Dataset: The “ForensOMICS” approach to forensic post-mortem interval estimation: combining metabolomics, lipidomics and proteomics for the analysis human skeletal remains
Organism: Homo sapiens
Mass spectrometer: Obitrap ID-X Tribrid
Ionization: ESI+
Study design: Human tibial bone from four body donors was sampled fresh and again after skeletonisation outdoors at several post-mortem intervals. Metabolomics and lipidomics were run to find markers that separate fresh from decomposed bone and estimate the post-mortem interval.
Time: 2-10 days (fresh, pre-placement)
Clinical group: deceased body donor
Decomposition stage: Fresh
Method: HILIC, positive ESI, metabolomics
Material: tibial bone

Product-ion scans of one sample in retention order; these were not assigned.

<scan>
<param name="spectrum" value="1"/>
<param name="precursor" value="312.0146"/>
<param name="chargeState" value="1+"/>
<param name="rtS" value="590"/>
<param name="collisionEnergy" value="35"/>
<mz_array>59.9546 65.0549 86.9922 89.0712 102.0485 107.9662 108.9059 115.0675 134.0181 176.0399 221.8331</mz_array>
<intensity_array>66 83 73 66 72 88 73 78 342 1000 79</intensity_array>
</scan>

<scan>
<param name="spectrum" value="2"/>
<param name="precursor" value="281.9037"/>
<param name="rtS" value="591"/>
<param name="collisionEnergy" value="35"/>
<mz_array>57.0422 61.9496 90.9761 122.1008 165.8713 194.1607 250.8699 257.2098</mz_array>
<intensity_array>294 290 1000 321 321 298 283 275</intensity_array>
</scan>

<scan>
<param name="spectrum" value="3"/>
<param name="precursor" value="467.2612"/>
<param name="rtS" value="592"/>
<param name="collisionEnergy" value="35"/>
<mz_array>70.0647 74.0267 129.1019 191.7711 212.1678 236.0627 242.1497 251.1453 339.2019 342.1482 423.8007 467.2593</mz_array>
<intensity_array>1000 341 513 411 402 385 515 391 896 408 366 767</intensity_array>
</scan>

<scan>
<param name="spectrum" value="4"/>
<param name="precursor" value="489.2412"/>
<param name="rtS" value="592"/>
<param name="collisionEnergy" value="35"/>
<mz_array>90.9761 103.1040 269.9790 308.6741 352.7550 390.1738 395.0813 401.9617 489.2419</mz_array>
<intensity_array>118 78 82 74 83 179 69 70 1000</intensity_array>
</scan>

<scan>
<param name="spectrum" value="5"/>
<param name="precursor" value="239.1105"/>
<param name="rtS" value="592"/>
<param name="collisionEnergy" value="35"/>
<mz_array>57.2598 68.8410 86.4249 89.0592 96.4013 133.0853 148.3841 173.4616 239.1105</mz_array>
<intensity_array>181 183 192 1000 196 199 185 726 530</intensity_array>
</scan>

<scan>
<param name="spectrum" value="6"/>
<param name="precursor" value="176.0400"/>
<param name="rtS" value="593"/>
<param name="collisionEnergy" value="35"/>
<mz_array>118.0855 160.1786 168.1272 168.8549</mz_array>
<intensity_array>1000 433 409 377</intensity_array>
</scan>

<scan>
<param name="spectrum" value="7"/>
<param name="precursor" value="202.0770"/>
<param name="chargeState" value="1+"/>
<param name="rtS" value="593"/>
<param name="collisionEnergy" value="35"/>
<mz_array>68.3167 69.9060 71.3421 71.6812 87.7507 129.4299 155.8378 173.4571 173.4663 202.0769</mz_array>
<intensity_array>34 38 33 35 37 34 37 147 87 1000</intensity_array>
</scan>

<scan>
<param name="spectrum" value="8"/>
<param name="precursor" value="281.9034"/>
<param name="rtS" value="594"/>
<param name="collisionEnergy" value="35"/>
<mz_array>70.0077 71.0873 90.9761 109.0941 113.1144 126.8701 202.1962 219.2352 240.0769</mz_array>
<intensity_array>354 371 1000 364 375 339 376 413 333</intensity_array>
</scan>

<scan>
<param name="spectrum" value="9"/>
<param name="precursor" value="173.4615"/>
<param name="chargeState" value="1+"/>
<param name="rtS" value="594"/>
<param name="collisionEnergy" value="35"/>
<mz_array>57.5212 58.4835 68.8310 74.6128 75.9866 76.5540 77.5337 95.0233 119.7565 147.3503 147.3598 147.3685 147.3794 173.4630</mz_array>
<intensity_array>382 399 464 366 442 433 403 437 418 754 997 712 462 1000</intensity_array>
</scan>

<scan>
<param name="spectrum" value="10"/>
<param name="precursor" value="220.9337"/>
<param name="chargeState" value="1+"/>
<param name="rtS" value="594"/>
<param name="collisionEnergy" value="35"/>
<mz_array>56.0489 57.4728 71.6846 72.0476 75.3332 81.1364 90.9761 103.5960 124.3931 129.6029 173.4595</mz_array>
<intensity_array>186 201 177 182 205 196 565 171 167 156 1000</intensity_array>
</scan>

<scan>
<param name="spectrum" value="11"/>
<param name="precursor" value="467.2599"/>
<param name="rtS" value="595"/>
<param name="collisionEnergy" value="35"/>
<mz_array>70.0647 110.0622 296.8583 360.3382 364.8500 446.7851</mz_array>
<intensity_array>887 608 701 1000 811 792</intensity_array>
</scan>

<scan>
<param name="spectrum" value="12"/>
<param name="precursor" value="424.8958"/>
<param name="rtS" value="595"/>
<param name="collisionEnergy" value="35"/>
<mz_array>90.9761 220.9332 255.3215 288.9207</mz_array>
<intensity_array>908 1000 297 849</intensity_array>
</scan>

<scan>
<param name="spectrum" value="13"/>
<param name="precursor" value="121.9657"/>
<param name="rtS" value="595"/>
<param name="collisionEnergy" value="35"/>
<mz_array>93.0566 96.9212</mz_array>
<intensity_array>1000 884</intensity_array>
</scan>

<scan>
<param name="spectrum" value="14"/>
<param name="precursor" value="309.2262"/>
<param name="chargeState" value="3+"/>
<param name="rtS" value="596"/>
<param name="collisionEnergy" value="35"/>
<mz_array>96.3018 97.5648 99.2571 102.2441 107.2365 125.0247 125.1661 140.5430 144.1810 155.9047 173.4567 173.4649 191.2815 201.7574 233.0769 257.8745 259.3663 282.2168 286.6927 600.5375</mz_array>
<intensity_array>394 369 362 399 485 541 572 524 528 566 1000 804 750 618 710 708 621 683 752 897</intensity_array>
</scan>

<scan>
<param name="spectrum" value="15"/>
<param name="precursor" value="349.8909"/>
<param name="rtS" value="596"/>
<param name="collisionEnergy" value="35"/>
<mz_array>74.9203 84.0892 90.9761 108.9201 151.0660 200.1639</mz_array>
<intensity_array>251 265 1000 277 296 266</intensity_array>
</scan>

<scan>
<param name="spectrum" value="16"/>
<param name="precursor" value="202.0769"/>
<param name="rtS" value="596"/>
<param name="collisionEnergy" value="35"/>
<mz_array>80.9072 106.0359 109.0111 120.8895 182.2359 202.0768</mz_array>
<intensity_array>32 32 30 33 31 1000</intensity_array>
</scan>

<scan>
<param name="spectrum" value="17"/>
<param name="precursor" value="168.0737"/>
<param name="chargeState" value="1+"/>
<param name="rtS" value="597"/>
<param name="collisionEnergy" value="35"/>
<mz_array>54.0625 60.8950 84.9592 112.8519 139.1376 168.0729</mz_array>
<intensity_array>323 331 1000 389 407 551</intensity_array>
</scan>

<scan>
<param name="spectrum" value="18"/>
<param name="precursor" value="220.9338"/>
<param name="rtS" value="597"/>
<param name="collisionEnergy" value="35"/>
<mz_array>74.0346 90.9761 94.0614 97.0422 111.1312 137.8160 187.1690 198.7920 202.0059</mz_array>
<intensity_array>247 1000 302 308 294 260 252 243 307</intensity_array>
</scan>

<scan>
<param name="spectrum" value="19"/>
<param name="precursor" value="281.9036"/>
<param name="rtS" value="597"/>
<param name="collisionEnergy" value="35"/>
<mz_array>90.9761 99.9877 109.9962 216.1806</mz_array>
<intensity_array>1000 467 530 521</intensity_array>
</scan>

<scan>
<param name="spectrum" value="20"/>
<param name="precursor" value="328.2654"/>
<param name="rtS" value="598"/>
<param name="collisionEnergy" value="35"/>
<mz_array>65.0910 93.0361 98.9836 117.0722 133.0851 157.1447 200.0970 218.8868 232.2812</mz_array>
<intensity_array>178 648 1000 245 215 198 180 176 195</intensity_array>
</scan>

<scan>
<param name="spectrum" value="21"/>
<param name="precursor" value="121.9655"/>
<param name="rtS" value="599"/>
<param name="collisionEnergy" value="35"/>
<mz_array>59.0852 69.0892 93.0567</mz_array>
<intensity_array>426 395 1000</intensity_array>
</scan>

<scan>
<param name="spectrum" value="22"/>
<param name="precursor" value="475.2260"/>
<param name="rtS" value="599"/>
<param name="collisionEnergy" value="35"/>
<mz_array>74.0519 100.0936 107.0830 193.1535 204.1750 240.9642 262.2260 396.8795 475.2269</mz_array>
<intensity_array>60 55 55 55 63 53 54 52 1000</intensity_array>
</scan>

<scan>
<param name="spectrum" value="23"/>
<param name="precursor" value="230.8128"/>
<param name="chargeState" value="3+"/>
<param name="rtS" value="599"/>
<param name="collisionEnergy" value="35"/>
<mz_array>84.0803 88.1537 91.4726 91.5973 97.8185 118.9740 129.1016 139.6068 168.2583 173.4632 183.4137 190.8670 196.1076 208.4703 208.5422 347.8697 427.1651 437.9594</mz_array>
<intensity_array>744 156 150 167 161 153 658 145 158 1000 150 146 354 178 153 193 186 187</intensity_array>
</scan>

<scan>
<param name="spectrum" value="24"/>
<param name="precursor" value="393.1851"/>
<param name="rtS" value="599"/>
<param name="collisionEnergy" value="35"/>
<mz_array>90.9763 191.9084 229.1090 303.1939 393.1849</mz_array>
<intensity_array>110 84 63 65 1000</intensity_array>
</scan>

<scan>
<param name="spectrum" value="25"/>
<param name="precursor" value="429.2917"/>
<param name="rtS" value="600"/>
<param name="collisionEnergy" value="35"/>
<mz_array>75.0337 115.0861 179.8072 244.2059 429.2916</mz_array>
<intensity_array>143 157 130 137 1000</intensity_array>
</scan>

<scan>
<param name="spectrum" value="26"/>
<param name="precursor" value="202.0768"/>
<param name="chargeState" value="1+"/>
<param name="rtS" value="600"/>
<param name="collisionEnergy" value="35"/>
<mz_array>100.0650 106.8453 108.1305 142.0222 202.0767</mz_array>
<intensity_array>30 32 31 30 1000</intensity_array>
</scan>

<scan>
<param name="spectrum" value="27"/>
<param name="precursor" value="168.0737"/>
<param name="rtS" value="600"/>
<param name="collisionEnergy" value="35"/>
<mz_array>60.0210 61.8988 84.9592 168.0738</mz_array>
<intensity_array>454 384 1000 605</intensity_array>
</scan>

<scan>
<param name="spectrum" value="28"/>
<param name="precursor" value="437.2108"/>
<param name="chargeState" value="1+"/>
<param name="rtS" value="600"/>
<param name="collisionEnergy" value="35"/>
<mz_array>81.0240 130.9313 164.9194 179.1038 295.1680 298.2880 427.0873 437.2096</mz_array>
<intensity_array>245 199 315 194 236 211 253 1000</intensity_array>
</scan>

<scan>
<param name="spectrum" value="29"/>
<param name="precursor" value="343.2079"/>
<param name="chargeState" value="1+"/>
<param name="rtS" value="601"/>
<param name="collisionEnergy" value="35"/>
<mz_array>62.5696 62.6029 70.0646 77.1522 119.7032 144.5691 173.4611 191.5670 240.4200 322.1184 343.2076</mz_array>
<intensity_array>90 108 305 101 100 111 1000 107 107 113 574</intensity_array>
</scan>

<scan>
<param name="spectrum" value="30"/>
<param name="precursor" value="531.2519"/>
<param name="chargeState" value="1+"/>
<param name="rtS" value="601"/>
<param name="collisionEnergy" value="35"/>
<mz_array>235.7418 264.1992 272.3401 317.8613 361.1814 432.1834 531.2518</mz_array>
<intensity_array>59 54 62 57 72 123 1000</intensity_array>
</scan>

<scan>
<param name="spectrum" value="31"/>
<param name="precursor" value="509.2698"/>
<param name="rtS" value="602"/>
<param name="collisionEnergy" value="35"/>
<mz_array>70.0649 128.1682 133.0678 171.0753 321.2024 339.2016 509.2693</mz_array>
<intensity_array>830 358 407 477 424 1000 797</intensity_array>
</scan>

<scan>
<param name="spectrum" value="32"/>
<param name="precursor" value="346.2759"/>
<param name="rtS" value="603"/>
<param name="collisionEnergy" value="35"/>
<mz_array>75.0257 90.9762 93.0360 304.2291</mz_array>
<intensity_array>577 460 764 1000</intensity_array>
</scan>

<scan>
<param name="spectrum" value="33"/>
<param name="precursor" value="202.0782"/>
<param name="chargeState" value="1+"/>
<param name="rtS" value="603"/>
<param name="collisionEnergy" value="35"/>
<mz_array>58.0214 58.8960 144.8854 202.0767</mz_array>
<intensity_array>29 28 28 1000</intensity_array>
</scan>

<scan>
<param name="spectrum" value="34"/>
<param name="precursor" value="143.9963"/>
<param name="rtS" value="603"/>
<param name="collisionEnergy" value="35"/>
<mz_array>92.0122 98.0958 101.0792 111.9507 116.9718</mz_array>
<intensity_array>828 706 707 771 1000</intensity_array>
</scan>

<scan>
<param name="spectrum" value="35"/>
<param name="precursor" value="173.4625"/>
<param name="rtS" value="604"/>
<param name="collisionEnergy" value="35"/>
<mz_array>50.7096 52.0537 65.4053 88.4754 125.3197 165.2847 165.3947 173.4635</mz_array>
<intensity_array>204 215 244 228 267 232 234 1000</intensity_array>
</scan>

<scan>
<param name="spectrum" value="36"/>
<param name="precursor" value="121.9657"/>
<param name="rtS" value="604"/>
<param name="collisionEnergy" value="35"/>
<mz_array>60.0836 93.0569 98.9182 103.9062</mz_array>
<intensity_array>828 1000 992 876</intensity_array>
</scan>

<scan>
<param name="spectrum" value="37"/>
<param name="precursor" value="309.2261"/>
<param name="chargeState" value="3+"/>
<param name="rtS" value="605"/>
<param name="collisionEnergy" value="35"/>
<mz_array>98.0810 102.1176 107.3094 118.4387 133.9802 143.8080 173.4569 173.4649 211.5820 213.2137 226.0139 246.0115 252.7504 261.2920 267.3918 270.1881 284.3748 325.3401 392.3155 488.5107 509.1613 545.5939</mz_array>
<intensity_array>301 307 345 333 409 430 1000 894 512 508 554 535 662 511 459 512 519 595 518 509 512 652</intensity_array>
</scan>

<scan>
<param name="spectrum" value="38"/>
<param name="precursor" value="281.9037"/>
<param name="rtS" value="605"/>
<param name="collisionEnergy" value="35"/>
<mz_array>79.8733 90.9761 194.8962</mz_array>
<intensity_array>350 1000 382</intensity_array>
</scan>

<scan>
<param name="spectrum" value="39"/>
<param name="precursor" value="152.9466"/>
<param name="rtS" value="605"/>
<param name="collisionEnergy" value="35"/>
<mz_array>54.4635 54.6947 57.1520 58.5554 63.8510 67.5443 68.9691 69.4747 74.4584 76.2030 80.7819 92.2529 92.7934 135.7645</mz_array>
<intensity_array>905 873 822 971 931 917 816 1000 839 868 879 873 834 826</intensity_array>
</scan>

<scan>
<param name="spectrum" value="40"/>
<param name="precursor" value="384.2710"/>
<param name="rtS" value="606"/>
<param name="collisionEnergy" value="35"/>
<mz_array>70.0647 93.9440 117.0903 174.0720 211.1551 265.2151 375.7711 384.2710</mz_array>
<intensity_array>240 209 536 214 276 218 263 1000</intensity_array>
</scan>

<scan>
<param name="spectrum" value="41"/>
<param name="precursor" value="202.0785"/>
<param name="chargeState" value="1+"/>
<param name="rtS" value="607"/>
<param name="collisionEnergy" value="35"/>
<mz_array>55.6719 58.4751 59.9598 79.0871 94.5842 144.4081 173.4624 202.0768</mz_array>
<intensity_array>32 36 28 32 30 30 111 1000</intensity_array>
</scan>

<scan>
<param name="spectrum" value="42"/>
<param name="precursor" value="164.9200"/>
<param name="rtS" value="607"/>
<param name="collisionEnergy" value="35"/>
<mz_array>51.3673 59.0488 61.8152 68.8965 89.3919 118.2126 147.3373 147.3454 147.3546 147.3640 147.3748 147.4444</mz_array>
<intensity_array>334 352 311 318 338 323 358 620 1000 598 312 342</intensity_array>
</scan>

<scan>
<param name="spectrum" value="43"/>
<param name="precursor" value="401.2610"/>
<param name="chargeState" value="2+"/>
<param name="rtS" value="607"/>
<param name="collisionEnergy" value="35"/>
<mz_array>89.0592 103.3739 108.3978 110.1927 113.5958 117.2593 118.7456 119.0951 122.2284 129.0033 130.5074 133.0852 148.7856 169.2926 173.4592 199.1371 214.6115 345.3429 665.7482</mz_array>
<intensity_array>142 80 98 113 97 111 120 108 101 96 127 177 138 127 1000 141 147 190 154</intensity_array>
</scan>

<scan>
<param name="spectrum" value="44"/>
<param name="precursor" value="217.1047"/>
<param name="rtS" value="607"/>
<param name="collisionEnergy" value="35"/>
<mz_array>56.9369 56.9386 71.0375 80.9473 90.9761 163.8931 176.9187 217.1040</mz_array>
<intensity_array>164 167 164 1000 244 180 154 493</intensity_array>
</scan>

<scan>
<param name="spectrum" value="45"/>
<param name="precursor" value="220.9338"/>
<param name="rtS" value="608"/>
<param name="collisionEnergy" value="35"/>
<mz_array>59.0683 74.0236 90.9761 118.9271 119.8793 131.1364</mz_array>
<intensity_array>244 291 1000 253 322 257</intensity_array>
</scan>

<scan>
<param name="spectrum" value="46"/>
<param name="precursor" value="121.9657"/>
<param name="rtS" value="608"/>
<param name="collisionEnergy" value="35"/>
<mz_array>93.0568 105.9995</mz_array>
<intensity_array>1000 565</intensity_array>
</scan>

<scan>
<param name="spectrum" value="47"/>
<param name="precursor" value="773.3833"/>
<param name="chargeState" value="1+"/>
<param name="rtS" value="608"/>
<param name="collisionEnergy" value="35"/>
<mz_array>86.0959 104.1289 107.8837 193.1680 239.2935 263.1048 318.8181 320.1264 326.6937 417.1791 434.8838 474.2006 588.3845 706.0067 751.9689 773.3824</mz_array>
<intensity_array>62 77 92 112 131 252 129 367 151 1000 166 727 167 158 165 343</intensity_array>
</scan>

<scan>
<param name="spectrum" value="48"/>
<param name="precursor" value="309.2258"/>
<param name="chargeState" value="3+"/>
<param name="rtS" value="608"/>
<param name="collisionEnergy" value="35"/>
<mz_array>117.0904 118.5764 121.6683 148.4199 155.1850 170.8929 173.4572 173.4666 175.5865 177.5872 209.4520 216.4812 217.9028 236.2005 257.8756 269.7731 474.8996 486.9654 517.4316 645.0077 668.6165 697.8691</mz_array>
<intensity_array>117 114 126 130 166 156 1000 388 189 170 146 174 151 159 188 175 196 190 198 188 160 202</intensity_array>
</scan>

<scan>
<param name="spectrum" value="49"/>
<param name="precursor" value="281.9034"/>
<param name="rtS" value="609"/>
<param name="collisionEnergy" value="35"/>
<mz_array>59.0397 68.0175 83.0005 84.8929 90.9762 130.8509 209.1655 254.1243 261.2608</mz_array>
<intensity_array>401 368 416 362 1000 359 428 417 379</intensity_array>
</scan>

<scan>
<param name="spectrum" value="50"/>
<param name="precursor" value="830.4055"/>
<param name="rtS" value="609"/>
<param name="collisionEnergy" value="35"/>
<mz_array>104.8569 107.0556 144.9375 152.8608 265.0039 286.8466 295.3562 440.9891 474.2001 525.1956 591.6751</mz_array>
<intensity_array>149 130 171 184 211 236 211 233 1000 236 242</intensity_array>
</scan>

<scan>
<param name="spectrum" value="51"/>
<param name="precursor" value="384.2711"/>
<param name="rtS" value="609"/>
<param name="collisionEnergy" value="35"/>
<mz_array>117.0904 143.1163 222.1511 322.3286 362.2076 384.2707</mz_array>
<intensity_array>705 351 419 376 321 1000</intensity_array>
</scan>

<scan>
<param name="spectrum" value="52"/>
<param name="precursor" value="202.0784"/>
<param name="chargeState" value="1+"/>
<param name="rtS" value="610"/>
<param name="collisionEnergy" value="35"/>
<mz_array>54.9552 64.0623 86.0595 111.0576 131.0808 181.8854 202.0768</mz_array>
<intensity_array>29 30 51 27 32 27 1000</intensity_array>
</scan>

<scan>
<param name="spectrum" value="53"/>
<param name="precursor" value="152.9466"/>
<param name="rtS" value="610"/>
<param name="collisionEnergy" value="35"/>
<mz_array>86.1229 98.1046 100.0351 122.8437 139.1021</mz_array>
<intensity_array>970 952 896 908 1000</intensity_array>
</scan>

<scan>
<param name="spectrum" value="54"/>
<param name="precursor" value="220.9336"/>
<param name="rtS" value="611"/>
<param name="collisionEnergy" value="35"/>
<mz_array>85.0830 90.9762 93.0157 154.1348 194.9669 202.2521</mz_array>
<intensity_array>160 1000 168 199 179 186</intensity_array>
</scan>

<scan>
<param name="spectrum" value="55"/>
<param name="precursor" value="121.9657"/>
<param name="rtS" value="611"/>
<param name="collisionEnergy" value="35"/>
<mz_array>55.9542 80.0489 92.0490</mz_array>
<intensity_array>903 977 1000</intensity_array>
</scan>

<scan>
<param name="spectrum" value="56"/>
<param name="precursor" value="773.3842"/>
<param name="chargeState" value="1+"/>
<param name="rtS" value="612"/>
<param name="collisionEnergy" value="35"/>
<mz_array>91.9221 104.0144 128.0936 311.9993 318.6620 354.3089 417.1790 474.2003 561.7968</mz_array>
<intensity_array>102 116 163 191 243 214 402 1000 218</intensity_array>
</scan>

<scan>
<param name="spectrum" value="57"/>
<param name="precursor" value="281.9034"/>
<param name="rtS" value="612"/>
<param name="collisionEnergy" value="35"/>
<mz_array>59.6690 63.5598 86.3271 90.9761 99.8042 119.4910 168.6195 172.3686 173.4580 173.4670</mz_array>
<intensity_array>154 146 130 269 161 144 132 156 1000 199</intensity_array>
</scan>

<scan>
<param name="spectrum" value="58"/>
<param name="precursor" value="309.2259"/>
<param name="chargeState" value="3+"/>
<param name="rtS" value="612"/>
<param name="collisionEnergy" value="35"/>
<mz_array>97.2686 113.6199 114.2045 123.1547 125.9842 129.6507 130.9187 139.6198 170.9271 173.4549 173.4642 179.9489 201.2673 204.9404 270.7705 275.9088 304.1907 372.9630 504.6530 684.6461 700.9354 705.3326</mz_array>
<intensity_array>113 126 116 137 135 161 126 147 202 417 1000 183 162 165 167 190 190 171 187 211 185 196</intensity_array>
</scan>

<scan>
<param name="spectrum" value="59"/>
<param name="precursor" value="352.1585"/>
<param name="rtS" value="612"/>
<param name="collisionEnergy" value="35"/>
<mz_array>109.8516 191.1268 261.2857 352.1576</mz_array>
<intensity_array>271 318 331 1000</intensity_array>
</scan>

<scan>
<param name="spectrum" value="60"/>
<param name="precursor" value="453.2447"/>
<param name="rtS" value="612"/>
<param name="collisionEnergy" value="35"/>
<mz_array>81.0686 98.1344 142.8268 255.1334 297.7325 365.9868 367.0268 416.2932 445.2698 453.2452</mz_array>
<intensity_array>714 866 855 719 817 810 760 842 828 1000</intensity_array>
</scan>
